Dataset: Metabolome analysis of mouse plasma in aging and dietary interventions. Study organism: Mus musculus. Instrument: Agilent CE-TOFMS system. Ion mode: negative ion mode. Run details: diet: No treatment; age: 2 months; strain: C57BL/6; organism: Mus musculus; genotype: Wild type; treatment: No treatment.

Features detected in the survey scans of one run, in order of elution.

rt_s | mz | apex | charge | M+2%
666 | 60.903 | 2.5e3 | - | -
666 | 89.024 | 1.3e3 | - | -
667 | 60.872 | 2.8e3 | - | -
668 | 121.406 | 1.8e3 | - | -
668 | 61.636 | 1.6e3 | - | -
668 | 61.801 | 1.4e3 | - | -
668 | 60.410 | 4.5e3 | - | -
668 | 118.147 | 1.8e3 | - | -
668 | 118.033 | 1.7e3 | - | -
668 | 121.803 | 1.4e3 | - | -
669 | 60.278 | 5.5e3 | - | -
670 | 58.646 | 3.8e3 | - | -
670 | 61.504 | 1.8e3 | - | -
670 | 92.604 | 1.7e3 | - | -
670 | 121.175 | 2.4e3 | - | -
670 | 61.824 | 1.4e3 | - | -
671 | 117.978 | 1.6e3 | - | -
671 | 62.048 | 1.5e3 | - | -
672 | 129.966 | 2.1e3 | - | -
672 | 58.829 | 4.5e3 | - | -
672 | 124.040 | 2.4e3 | - | -
672 | 118.875 | 1.5e3 | - | -
674 | 118.590 | 1.7e3 | - | -
674 | 121.675 | 1.4e3 | - | -
674 | 106.025 | 1.9e3 | - | -
674 | 61.801 | 1.4e3 | - | -
675 | 131.036 | 3.0e3 | - | -
676 | 118.071 | 2.0e3 | - | -
676 | 61.481 | 1.8e3 | - | -
676 | 118.932 | 1.7e3 | - | -
676 | 123.993 | 1.8e3 | - | -
676 | 121.572 | 1.7e3 | - | -
676 | 92.693 | 1.5e3 | - | -
677 | 120.535 | 3.8e3 | - | -
677 | 60.835 | 2.9e3 | - | -
677 | 61.231 | 2.3e3 | - | -
677 | 118.691 | 1.7e3 | - | -
677 | 89.024 | 1.3e3 | - | -
678 | 61.089 | 3.1e3 | - | -
678 | 60.184 | 6.8e3 | - | -
680 | 121.329 | 2.1e3 | - | -
680 | 61.650 | 1.6e3 | - | -
680 | 65.997 | 1.5e3 | - | -
681 | 120.715 | 3.2e3 | - | -
681 | 91.036 | 2.3e3 | - | -
681 | 118.514 | 1.8e3 | - | -
682 | 60.206 | 6.4e3 | - | -
682 | 152.063 | 1.9e3 | - | -
683 | 120.472 | 4.1e3 | - | -
683 | 106.021 | 1.9e3 | - | -
683 | 61.737 | 1.4e3 | - | -
684 | 60.301 | 5.7e3 | - | -
684 | 92.195 | 4.8e3 | - | -
684 | 61.094 | 3.0e3 | - | -
684 | 58.490 | 2.2e3 | - | -
684 | 194.988 | 2.6e3 | - | -
685 | 61.591 | 1.6e3 | - | -
686 | 58.784 | 4.5e3 | - | -
686 | 121.637 | 1.5e3 | - | -
686 | 60.781 | 2.9e3 | - | -
687 | 121.816 | 1.5e3 | - | -
688 | 89.024 | 1.4e3 | - | -
689 | 58.945 | 4.8e3 | - | -
689 | 92.392 | 2.6e3 | - | -
689 | 294.981 | 1.8e3 | - | -
689 | 152.059 | 1.7e3 | - | -
690 | 120.172 | 7.3e3 | - | -
690 | 122.046 | 3.0e3 | - | -
690 | 58.775 | 4.5e3 | - | -
690 | 60.844 | 2.8e3 | - | -
690 | 58.491 | 2.2e3 | - | -
690 | 61.435 | 1.9e3 | - | -
690 | 118.926 | 1.7e3 | - | -
690 | 106.021 | 1.7e3 | - | -
690 | 92.699 | 1.4e3 | - | -
691 | 60.184 | 6.7e3 | - | -
691 | 124.035 | 2.3e3 | - | -
691 | 61.308 | 2.2e3 | - | -
691 | 61.563 | 1.7e3 | - | -
692 | 61.842 | 1.4e3 | - | -
692 | 58.642 | 4.2e3 | - | -
692 | 60.871 | 2.7e3 | - | -
693 | 120.203 | 6.5e3 | - | -
693 | 58.709 | 4.0e3 | - | -
693 | 194.988 | 2.1e3 | - | -
694 | 120.938 | 2.5e3 | - | -
694 | 121.572 | 1.6e3 | - | -
694 | 294.987 | 1.5e3 | - | -
694 | 120.357 | 4.5e3 | - | -
694 | 61.495 | 1.8e3 | - | -
695 | 106.024 | 1.6e3 | - | -
696 | 60.863 | 2.7e3 | - | -
696 | 61.144 | 2.6e3 | - | -
697 | 61.267 | 2.2e3 | - | -
697 | 121.297 | 2.0e3 | - | -
698 | 58.829 | 4.0e3 | - | -
698 | 60.283 | 5.4e3 | - | -
698 | 58.936 | 4.6e3 | - | -
698 | 121.354 | 2.1e3 | - | -
700 | 92.721 | 1.4e3 | - | -
700 | 106.021 | 1.9e3 | - | -
701 | 61.531 | 1.7e3 | - | -
702 | 683.010 | 1.5e3 | - | -
702 | 60.184 | 6.8e3 | - | -
702 | 92.291 | 3.7e3 | - | -
702 | 121.655 | 1.5e3 | - | -
704 | 121.214 | 2.1e3 | - | -
704 | 121.239 | 2.0e3 | - | -
704 | 61.755 | 1.6e3 | - | -
706 | 121.624 | 1.5e3 | - | -
706 | 61.883 | 1.5e3 | - | -
706 | 62.268 | 1.3e3 | - | -
706 | 92.218 | 4.6e3 | - | -
706 | 61.563 | 1.9e3 | - | -
706 | 121.431 | 1.8e3 | - | -
707 | 60.166 | 7.1e3 | - | -
707 | 121.720 | 1.5e3 | - | -
708 | 60.962 | 2.6e3 | - | -
708 | 61.381 | 2.3e3 | - | -
708 | 92.615 | 1.6e3 | - | -
708 | 60.292 | 5.5e3 | - | -
708 | 58.958 | 4.5e3 | - | -
708 | 58.855 | 4.2e3 | - | -
708 | 92.347 | 3.4e3 | - | -
708 | 60.781 | 3.0e3 | - | -
708 | 61.221 | 2.9e3 | - | -
708 | 65.998 | 1.5e3 | - | -
709 | 682.019 | 3.6e3 | - | -
709 | 61.244 | 2.7e3 | - | -
710 | 60.401 | 4.5e3 | - | -
710 | 118.425 | 1.8e3 | - | -
710 | 61.920 | 1.5e3 | - | -
712 | 120.880 | 2.6e3 | - | -
712 | 121.226 | 2.3e3 | - | -
712 | 682.029 | 1.9e3 | - | -
713 | 118.248 | 1.9e3 | - | -
713 | 294.981 | 1.7e3 | - | -
714 | 179.035 | 6.8e3 | - | -
714 | 120.484 | 4.0e3 | - | -
714 | 106.021 | 1.7e3 | - | -
714 | 61.572 | 1.7e3 | - | -
715 | 60.184 | 6.6e3 | - | -
715 | 152.059 | 2.1e3 | - | -
715 | 118.894 | 1.5e3 | - | -
716 | 60.391 | 4.8e3 | - | -
716 | 58.887 | 4.1e3 | - | -
716 | 62.027 | 2.6e3 | - | -
716 | 118.009 | 1.8e3 | - | -
716 | 121.501 | 1.9e3 | - | -
717 | 124.035 | 2.1e3 | - | -
717 | 121.489 | 1.8e3 | - | -
718 | 92.525 | 2.0e3 | - | -
718 | 121.380 | 1.8e3 | - | -
718 | 118.654 | 1.8e3 | - | -
718 | 58.941 | 4.6e3 | - | -
719 | 123.992 | 1.9e3 | - | -
719 | 118.831 | 1.6e3 | - | -
720 | 60.563 | 3.7e3 | - | -
720 | 123.989 | 1.8e3 | - | -
720 | 121.752 | 1.5e3 | - | -
720 | 119.898 | 7.3e3 | - | -
720 | 120.472 | 3.9e3 | - | -
720 | 61.773 | 1.5e3 | - | -
721 | 118.071 | 1.7e3 | - | -
721 | 122.125 | 1.3e3 | - | -
722 | 60.265 | 5.7e3 | - | -
722 | 60.736 | 3.0e3 | - | -
722 | 106.024 | 2.0e3 | - | -
722 | 92.559 | 1.8e3 | - | -
722 | 120.651 | 3.2e3 | - | -
722 | 120.676 | 3.2e3 | - | -
722 | 120.708 | 3.1e3 | - | -
723 | 60.509 | 3.9e3 | - | -
724 | 60.681 | 3.4e3 | - | -
724 | 61.144 | 2.6e3 | - | -
724 | 118.882 | 1.6e3 | - | -
726 | 120.791 | 2.9e3 | - | -
726 | 122.098 | 1.3e3 | - | -
726 | 120.382 | 4.6e3 | - | -
726 | 58.891 | 4.2e3 | - | -
726 | 58.838 | 4.1e3 | - | -
726 | 120.523 | 3.8e3 | - | -
726 | 118.482 | 1.9e3 | - | -
727 | 118.438 | 1.9e3 | - | -
727 | 118.856 | 1.6e3 | - | -
728 | 294.988 | 1.6e3 | - | -
728 | 59.931 | 7.7e3 | - | -
728 | 120.549 | 3.5e3 | - | -
729 | 124.040 | 2.0e3 | - | -
729 | 123.989 | 1.9e3 | - | -
729 | 121.598 | 1.7e3 | - | -
730 | 60.419 | 4.4e3 | - | -
730 | 60.953 | 2.5e3 | - | -
730 | 91.037 | 2.4e3 | - | -
730 | 77.022 | 1.5e3 | - | -
731 | 68.998 | 4.0e3 | - | -
731 | 60.817 | 2.9e3 | - | -
731 | 62.023 | 2.5e3 | - | -
731 | 121.239 | 2.1e3 | - | -
732 | 124.035 | 2.1e3 | - | -
733 | 92.162 | 5.7e3 | - | -
733 | 61.162 | 2.5e3 | - | -
734 | 92.268 | 3.8e3 | - | -
734 | 92.508 | 2.2e3 | - | -
735 | 92.548 | 1.9e3 | - | -
735 | 62.075 | 1.4e3 | - | -
736 | 60.618 | 3.4e3 | - | -
736 | 106.025 | 1.9e3 | - | -
736 | 121.649 | 1.6e3 | - | -
736 | 92.727 | 1.3e3 | - | -
737 | 123.992 | 2.0e3 | - | -
738 | 61.463 | 2.0e3 | - | -
738 | 118.210 | 2.0e3 | - | -
739 | 60.184 | 7.0e3 | - | -
739 | 60.292 | 5.4e3 | - | -
739 | 118.248 | 2.0e3 | - | -
740 | 60.419 | 4.4e3 | - | -
740 | 60.649 | 3.4e3 | - | -
740 | 62.026 | 2.4e3 | - | -
740 | 94.995 | 1.6e3 | - | -
740 | 60.202 | 6.7e3 | - | -
740 | 58.882 | 4.2e3 | - | -
740 | 118.780 | 1.6e3 | - | -
741 | 60.206 | 6.4e3 | - | -
741 | 61.272 | 2.1e3 | - | -
741 | 144.995 | 2.0e3 | - | -
742 | 118.280 | 1.9e3 | - | -
742 | 120.216 | 6.4e3 | - | -
742 | 92.469 | 2.3e3 | - | -
742 | 118.071 | 1.8e3 | - | -
742 | 294.981 | 1.7e3 | - | -
742 | 92.604 | 1.7e3 | - | -
744 | 60.437 | 4.1e3 | - | -
744 | 124.031 | 2.0e3 | - | -
744 | 118.109 | 1.9e3 | - | -
744 | 106.021 | 1.6e3 | - | -
745 | 60.396 | 4.7e3 | - | -
745 | 60.373 | 4.6e3 | - | -
745 | 60.731 | 3.0e3 | - | -
745 | 61.783 | 1.4e3 | - | -
746 | 92.229 | 4.4e3 | - | -
746 | 92.291 | 3.4e3 | - | -
746 | 92.313 | 3.3e3 | - | -
747 | 120.369 | 4.6e3 | - | -
747 | 58.753 | 4.4e3 | - | -
747 | 58.967 | 4.3e3 | - | -
747 | 92.336 | 3.2e3 | - | -
748 | 119.840 | 8.1e3 | - | -
748 | 152.063 | 1.9e3 | - | -
748 | 61.363 | 1.9e3 | - | -
748 | 61.737 | 1.5e3 | - | -
748 | 58.941 | 4.5e3 | - | -
748 | 61.847 | 1.4e3 | - | -
748 | 89.024 | 1.4e3 | - | -
749 | 60.464 | 4.0e3 | - | -
749 | 152.059 | 1.7e3 | - | -
750 | 120.242 | 5.6e3 | - | -
750 | 58.704 | 3.9e3 | - | -
750 | 60.645 | 3.3e3 | - | -
750 | 92.446 | 2.7e3 | - | -
750 | 61.618 | 1.6e3 | - | -
750 | 120.172 | 7.3e3 | - | -
750 | 60.962 | 2.6e3 | - | -
750 | 118.545 | 1.9e3 | - | -
751 | 60.808 | 2.9e3 | - | -
751 | 666.024 | 1.4e3 | - | -
752 | 121.984 | 1.4e3 | - | -
752 | 94.991 | 1.9e3 | - | -
752 | 121.637 | 1.4e3 | - | -
754 | 92.246 | 4.3e3 | - | -
754 | 118.653 | 1.7e3 | - | -
755 | 60.373 | 4.7e3 | - | -
755 | 60.799 | 2.9e3 | - | -
755 | 60.817 | 2.7e3 | - | -
756 | 120.205 | 6.9e3 | - | -
756 | 61.833 | 1.4e3 | - | -
757 | 120.695 | 3.2e3 | - | -
757 | 77.023 | 1.7e3 | - | -
757 | 121.534 | 1.7e3 | - | -
758 | 118.927 | 1.7e3 | - | -
759 | 59.940 | 7.4e3 | - | -
759 | 58.900 | 4.1e3 | - | -
759 | 91.035 | 1.9e3 | - | -
760 | 58.882 | 3.8e3 | - | -
760 | 120.644 | 3.2e3 | - | -
760 | 124.040 | 2.2e3 | - | -
760 | 118.564 | 1.8e3 | - | -
760 | 60.899 | 2.8e3 | - | -
760 | 118.818 | 1.8e3 | - | -
760 | 118.628 | 1.7e3 | - | -
761 | 92.268 | 4.0e3 | - | -
761 | 194.988 | 2.0e3 | - | -
761 | 118.793 | 1.7e3 | - | -
762 | 120.817 | 2.7e3 | - | -
762 | 61.372 | 2.0e3 | - | -
762 | 61.426 | 2.0e3 | - | -
762 | 58.497 | 2.4e3 | - | -
762 | 61.345 | 2.0e3 | - | -
762 | 61.600 | 1.7e3 | - | -
762 | 62.121 | 1.3e3 | - | -
763 | 152.059 | 1.7e3 | - | -
764 | 120.242 | 5.5e3 | - | -
764 | 60.437 | 4.3e3 | - | -
764 | 120.472 | 4.1e3 | - | -
764 | 61.093 | 3.1e3 | - | -
764 | 121.200 | 2.3e3 | - | -
764 | 124.035 | 2.3e3 | - | -
764 | 118.160 | 2.0e3 | - | -
764 | 61.294 | 2.0e3 | - | -
764 | 121.278 | 2.0e3 | - | -
765 | 61.582 | 1.7e3 | - | -
766 | 89.027 | 1.4e3 | - | -
767 | 682.023 | 1.6e3 | - | -
768 | 59.949 | 7.6e3 | - | -
768 | 121.970 | 1.3e3 | - | -
768 | 119.840 | 8.0e3 | - | -
768 | 92.218 | 4.1e3 | - | -
768 | 61.144 | 2.4e3 | - | -
769 | 58.624 | 3.7e3 | - | -
770 | 61.947 | 1.3e3 | - | -
770 | 344.976 | 1.3e3 | - | -
770 | 58.971 | 4.5e3 | - | -
770 | 94.991 | 2.2e3 | - | -
770 | 61.719 | 1.6e3 | - | -
770 | 121.739 | 1.4e3 | - | -
771 | 58.513 | 2.5e3 | - | -
771 | 194.988 | 2.1e3 | - | -
772 | 171.008 | 5.2e3 | - | -
772 | 60.654 | 3.3e3 | - | -
772 | 65.998 | 1.5e3 | - | -
772 | 75.980 | 2.5e3 | - | -
774 | 61.673 | 1.6e3 | - | -
774 | 86.002 | 1.4e3 | - | -
774 | 61.499 | 1.8e3 | - | -
774 | 144.996 | 1.7e3 | - | -
774 | 89.024 | 1.3e3 | - | -
775 | 60.166 | 6.9e3 | - | -
775 | 61.600 | 1.7e3 | - | -
775 | 61.700 | 1.6e3 | - | -
775 | 118.881 | 1.5e3 | - | -
776 | 119.872 | 7.8e3 | - | -
776 | 60.482 | 4.2e3 | - | -
776 | 187.099 | 4.2e3 | - | -
776 | 121.355 | 2.0e3 | - | -
776 | 118.463 | 1.8e3 | - | -
777 | 60.618 | 3.4e3 | - | -
777 | 666.025 | 1.5e3 | - | -
778 | 92.291 | 3.5e3 | - | -
778 | 92.502 | 2.1e3 | - | -
778 | 58.864 | 4.1e3 | - | -
778 | 94.991 | 1.8e3 | - | -
778 | 61.664 | 1.5e3 | - | -
779 | 58.900 | 4.1e3 | - | -
779 | 121.675 | 1.5e3 | - | -
779 | 61.646 | 1.5e3 | - | -
779 | 121.791 | 1.4e3 | - | -
780 | 106.021 | 1.8e3 | - | -
780 | 58.731 | 4.1e3 | - | -
780 | 60.518 | 3.9e3 | - | -
780 | 61.581 | 1.7e3 | - | -
781 | 118.970 | 1.7e3 | - | -
782 | 121.817 | 1.5e3 | - | -
782 | 118.122 | 1.9e3 | - | -
782 | 150.048 | 1.7e3 | - | -
783 | 60.184 | 6.7e3 | - | -
783 | 120.440 | 4.5e3 | - | -
783 | 60.599 | 3.5e3 | - | -
783 | 682.029 | 1.5e3 | - | -
784 | 120.472 | 4.3e3 | - | -
784 | 92.414 | 2.6e3 | - | -
784 | 61.956 | 1.4e3 | - | -
784 | 58.602 | 3.6e3 | - | -
784 | 60.704 | 3.2e3 | - | -
784 | 61.381 | 2.0e3 | - | -
785 | 294.981 | 1.7e3 | - | -
785 | 122.112 | 1.3e3 | - | -
785 | 61.933 | 1.3e3 | - | -
786 | 124.036 | 2.0e3 | - | -
786 | 72.995 | 1.6e3 | - | -
786 | 120.172 | 7.2e3 | - | -
786 | 120.612 | 3.4e3 | - | -
787 | 58.941 | 4.6e3 | - | -
787 | 194.988 | 2.0e3 | - | -
788 | 60.256 | 5.9e3 | - | -
788 | 77.023 | 2.2e3 | - | -
788 | 60.166 | 7.0e3 | - | -
789 | 59.945 | 7.6e3 | - | -
789 | 92.190 | 4.7e3 | - | -
789 | 92.503 | 2.0e3 | - | -
789 | 123.993 | 2.0e3 | - | -
790 | 120.331 | 5.0e3 | - | -
790 | 118.198 | 2.0e3 | - | -
791 | 120.408 | 4.2e3 | - | -
791 | 58.775 | 4.1e3 | - | -
792 | 61.267 | 2.2e3 | - | -
792 | 194.984 | 2.2e3 | - | -
792 | 62.103 | 1.3e3 | - | -
792 | 124.035 | 1.9e3 | - | -
793 | 92.224 | 4.3e3 | - | -
794 | 121.836 | 1.4e3 | - | -
